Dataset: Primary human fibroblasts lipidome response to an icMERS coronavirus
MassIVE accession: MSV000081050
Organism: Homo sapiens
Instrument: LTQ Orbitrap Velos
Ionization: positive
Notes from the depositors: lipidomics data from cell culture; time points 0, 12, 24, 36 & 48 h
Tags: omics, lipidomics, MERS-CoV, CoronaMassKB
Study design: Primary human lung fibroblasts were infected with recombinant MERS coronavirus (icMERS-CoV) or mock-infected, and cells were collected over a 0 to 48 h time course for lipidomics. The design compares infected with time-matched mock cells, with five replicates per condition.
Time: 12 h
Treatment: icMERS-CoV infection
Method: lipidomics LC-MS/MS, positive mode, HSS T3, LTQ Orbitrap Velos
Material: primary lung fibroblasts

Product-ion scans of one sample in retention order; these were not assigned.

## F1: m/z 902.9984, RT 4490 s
<mz>886.0718 885.2954 884.2346 603.7479</mz>
<intensity>100 38 5 11</intensity>

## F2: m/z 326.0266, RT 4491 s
<mz>309.2457 308.2984 307.3513 284.2047 280.2394 269.2557 267.0608 266.0080 151.0807 139.0361</mz>
<intensity>23 56 10 15 5 7 43 100 6 5</intensity>

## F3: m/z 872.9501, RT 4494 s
<mz>855.9980 854.9245 838.0623 814.5300 813.4566 728.9521 636.8958 599.7896 575.6794 184.0984</mz>
<intensity>100 51 23 12 20 6 27 7 6 12</intensity>

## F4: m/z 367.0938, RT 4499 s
<mz>364.1415 349.3557 252.0994 215.1764 196.7797 167.2078 159.1171 142.8346 95.0851 93.9496</mz>
<intensity>65 72 63 66 59 79 74 61 100 67</intensity>

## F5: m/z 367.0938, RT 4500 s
<mz>340.1875 321.3781 309.0540 307.2696 215.1964</mz>
<intensity>41 3 100 4 4</intensity>

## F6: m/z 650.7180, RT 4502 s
<mz>633.8193 632.7976 356.4188 328.3901</mz>
<intensity>4 7 33 100</intensity>

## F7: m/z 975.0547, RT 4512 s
<mz>961.3194 958.1810 956.9178 940.1323 917.8737 915.8720 889.9290 838.9078 704.0170</mz>
<intensity>3 100 8 4 4 4 4 4 4</intensity>

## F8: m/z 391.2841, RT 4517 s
<mz>373.4233 279.1216 261.0292 166.9595 148.9747 113.0202 71.0338</mz>
<intensity>5 100 16 24 99 26 13</intensity>

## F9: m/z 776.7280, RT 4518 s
<mz>652.5949 392.2916 385.2746 300.3262 186.0775 185.0771 184.0735</mz>
<intensity>7 4 9 4 5 15 100</intensity>

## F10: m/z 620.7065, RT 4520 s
<mz>620.9707 620.9285 620.8867 620.7059 620.5302 619.6940</mz>
<intensity>1 1 1 100 1 14</intensity>

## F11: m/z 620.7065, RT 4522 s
<mz>620.9317 620.0682</mz>
<intensity>100 17</intensity>

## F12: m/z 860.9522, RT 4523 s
<mz>843.9385 842.6187 802.8120 801.7864 800.8218 719.7948 604.6410 356.3845</mz>
<intensity>100 10 6 5 3 6 4 5</intensity>

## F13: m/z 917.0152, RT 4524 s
<mz>908.1777 900.0262 898.8973 898.0914 887.3147 882.1019 858.7708 857.7745 857.0847 608.8555</mz>
<intensity>5 100 38 5 4 5 10 16 8 15</intensity>

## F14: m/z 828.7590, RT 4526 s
<mz>539.5732 246.2839 185.0768 184.0732 124.9999</mz>
<intensity>3 3 10 100 8</intensity>

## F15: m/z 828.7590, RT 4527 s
<mz>813.9672 811.9022 810.8481 770.9040 769.5249 768.8651 687.8798 559.1371 369.4304 184.0287</mz>
<intensity>12 57 84 10 12 10 17 13 100 45</intensity>

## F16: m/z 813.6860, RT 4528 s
<mz>795.7889 754.7029 753.8093 184.0108</mz>
<intensity>30 3 6 100</intensity>

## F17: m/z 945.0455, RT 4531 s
<mz>928.0259 926.8610 885.2010 636.9122</mz>
<intensity>100 20 5 6</intensity>

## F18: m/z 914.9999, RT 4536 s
<mz>898.9578 897.7892 880.9740 879.7476 857.8418 856.7598 855.9604 830.7187 782.9449 608.9474</mz>
<intensity>100 88 17 6 13 8 13 9 5 6</intensity>

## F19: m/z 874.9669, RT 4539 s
<mz>874.9672 856.9549 767.1515 734.6306 634.1185 618.6885 590.6597 562.6229 465.8042 184.0732</mz>
<intensity>100 5 1 2 1 3 3 4 2 29</intensity>

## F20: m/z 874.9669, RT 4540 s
<mz>858.0859 857.1212 816.8437 815.8557 689.8957 618.8853 603.7935 575.7386 563.6271 562.8635</mz>
<intensity>100 50 11 20 7 7 7 9 5 7</intensity>

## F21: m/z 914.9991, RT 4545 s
<mz>897.9770 896.8210 879.9981 879.0216 856.7608 855.7457 854.9069 838.4359 830.6926 829.7640</mz>
<intensity>100 61 16 7 9 8 13 7 5 5</intensity>

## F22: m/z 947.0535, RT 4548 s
<mz>930.5630 929.9374 928.7769 887.8041 886.9921 844.9308 675.7833 183.1062</mz>
<intensity>3 100 23 7 3 4 4 3</intensity>

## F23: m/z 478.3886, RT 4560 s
<mz>461.4861 460.4359 443.4219 435.4010 433.4462 421.4268 420.4012 419.4118 418.3586 402.4547</mz>
<intensity>96 100 7 7 19 34 22 15 11 8</intensity>

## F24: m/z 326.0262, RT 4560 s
<mz>266.9896 266.0056 224.9790 223.9782 222.9940</mz>
<intensity>100 37 75 9 6</intensity>

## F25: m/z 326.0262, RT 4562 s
<mz>309.3183 308.3785 307.3576 294.2009 291.2868 268.1225 267.0451 266.1045 251.1288 207.2318</mz>
<intensity>17 70 25 5 7 11 42 100 6 6</intensity>

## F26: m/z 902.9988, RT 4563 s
<mz>886.0912 885.0981 843.5241 647.9297 646.9195 603.6331 591.8168 590.7729</mz>
<intensity>100 56 6 8 5 14 16 24</intensity>

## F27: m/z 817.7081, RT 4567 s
<mz>799.8362 185.9755 184.9763 183.9982</mz>
<intensity>24 8 19 100</intensity>

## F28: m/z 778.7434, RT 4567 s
<mz>778.7437 655.6212 654.6158 614.6174 389.2968 387.2909 184.0725 146.9819</mz>
<intensity>3 18 100 5 3 5 7 24</intensity>

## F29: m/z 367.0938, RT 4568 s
<mz>349.2610 294.0088 241.1930 205.7899 201.1619 140.0493 125.0177 109.1012</mz>
<intensity>58 60 68 58 69 56 73 100</intensity>

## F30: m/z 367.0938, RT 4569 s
<mz>350.3004 349.3138 348.4034 340.1432 339.3181 325.1860 311.3268 308.9886 307.1990 255.2922</mz>
<intensity>5 31 7 35 5 4 8 100 11 6</intensity>
